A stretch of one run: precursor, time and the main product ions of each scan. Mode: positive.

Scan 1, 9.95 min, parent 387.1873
strong (>30%): 279.187 367.347 385.254 385.293
medium (5-30%): 220.110 341.188 371.225 385.220

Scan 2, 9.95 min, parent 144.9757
strong (>30%): 121.965 131.960
medium (5-30%): 108.951 120.978 122.970 133.959

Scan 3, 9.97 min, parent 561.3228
strong (>30%): 264.268 559.381 561.323
medium (5-30%): 111.082 124.082 125.087 131.072 163.144 165.127 166.091 169.105 263.232 282.282 296.301 310.299 315.672 457.825 546.532 559.520
weak (<5%): 136.118 175.126 263.807

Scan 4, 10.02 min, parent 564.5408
strong (>30%): 264.268 282.275 546.522 547.520 561.324 562.333
medium (5-30%): 81.963 138.027 165.125 181.150 183.038 265.269 299.306 309.330 310.307 311.297 327.341 515.327 528.517 529.519 548.529 561.447

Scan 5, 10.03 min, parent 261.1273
strong (>30%): 261.130
medium (5-30%): 90.978 176.077 220.165 237.114

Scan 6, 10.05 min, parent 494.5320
strong (>30%): 87.046 98.983 214.122 221.146 242.280 435.360 454.348 457.180 491.341
medium (5-30%): 175.112 242.251 251.064 297.151 312.805 354.811 375.171 430.325 447.136 458.267 473.781 489.804 492.382

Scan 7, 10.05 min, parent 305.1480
strong (>30%): 233.897 303.136

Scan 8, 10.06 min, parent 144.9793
strong (>30%): 121.965 144.980
medium (5-30%): 123.964 131.963

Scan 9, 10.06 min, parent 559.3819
strong (>30%): 559.386
medium (5-30%): 87.043 99.077 167.152 175.151 224.066 264.255 515.005 515.320 546.514 556.337
weak (<5%): 158.962 180.143 309.226 342.778 472.448 515.424 539.403 551.870 556.396 557.262 557.336

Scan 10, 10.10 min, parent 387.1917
strong (>30%): 341.188 385.250 385.289
medium (5-30%): 217.108 221.035 343.197

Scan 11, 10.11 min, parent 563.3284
strong (>30%): 561.324
medium (5-30%): 97.098 101.071 282.283 283.279 284.287 299.307 311.309 503.277 503.340 515.343 558.902 560.383 560.518 561.262 561.414 563.324
weak (<5%): 126.093 310.328 427.998 476.043 536.341

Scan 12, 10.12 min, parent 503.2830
strong (>30%): 503.285
medium (5-30%): 307.144 437.207 437.270 500.296 501.327 501.379
weak (<5%): 450.499 457.955 458.283

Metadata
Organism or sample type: Homo sapiens
Instrument: maXis
Study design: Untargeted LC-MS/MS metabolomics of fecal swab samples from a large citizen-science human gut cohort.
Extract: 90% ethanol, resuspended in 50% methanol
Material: feces
Project: AmericanGut3K dataset
Keywords: Fecal
